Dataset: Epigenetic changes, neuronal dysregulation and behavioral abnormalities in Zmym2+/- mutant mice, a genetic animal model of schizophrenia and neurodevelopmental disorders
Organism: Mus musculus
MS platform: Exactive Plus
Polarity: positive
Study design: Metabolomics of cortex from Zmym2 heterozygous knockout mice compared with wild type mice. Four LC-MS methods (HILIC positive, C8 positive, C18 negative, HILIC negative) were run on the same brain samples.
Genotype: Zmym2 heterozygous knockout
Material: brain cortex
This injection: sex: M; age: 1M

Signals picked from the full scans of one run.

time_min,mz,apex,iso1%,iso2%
8.69,283.263,1.6e5,-,-
8.69,579.526,3.0e5,-,-
8.69,773.597,2.3e5,-,-
8.70,777.549,3.4e5,-,-
8.70,572.489,2.1e5,-,-
8.70,329.160,1.9e5,-,-
8.70,348.311,1.2e5,-,-
8.70,255.232,1.2e5,-,-
8.71,441.298,3.0e5,-,-
8.71,524.561,1.4e5,-,-
8.71,272.295,1.3e5,-,-
8.71,836.597,6.6e5,-,-
8.71,857.583,4.2e5,-,-
8.71,870.542,3.9e5,-,-
8.71,818.567,3.3e5,-,-
8.71,833.655,2.6e5,-,-
8.71,559.517,2.0e5,-,-
8.71,341.305,1.8e5,-,-
8.71,910.558,1.7e5,-,-
8.71,397.332,9.6e4,-,-
8.71,769.556,6.1e5,-,-
8.71,830.060,3.9e5,-,-
8.71,759.645,3.2e5,-,-
8.71,649.518,2.7e5,-,-
8.71,568.578,2.3e5,-,-
8.71,484.400,1.6e5,-,-
8.71,515.413,1.5e5,-,-
8.71,425.363,1.5e5,-,-
8.71,343.212,1.2e5,-,-
8.71,251.047,8.0e4,-,-
8.72,922.555,3.1e5,-,-
8.72,855.069,2.0e5,-,-
8.72,238.068,2.0e5,-,-
8.72,369.352,1.8e5,-,-
8.72,704.521,1.3e5,-,-
8.72,891.640,1.3e5,-,-
8.72,411.347,1.3e5,-,-
8.72,226.217,1.1e5,-,-
8.72,252.046,1.1e5,-,-
8.72,278.233,9.4e4,-,-
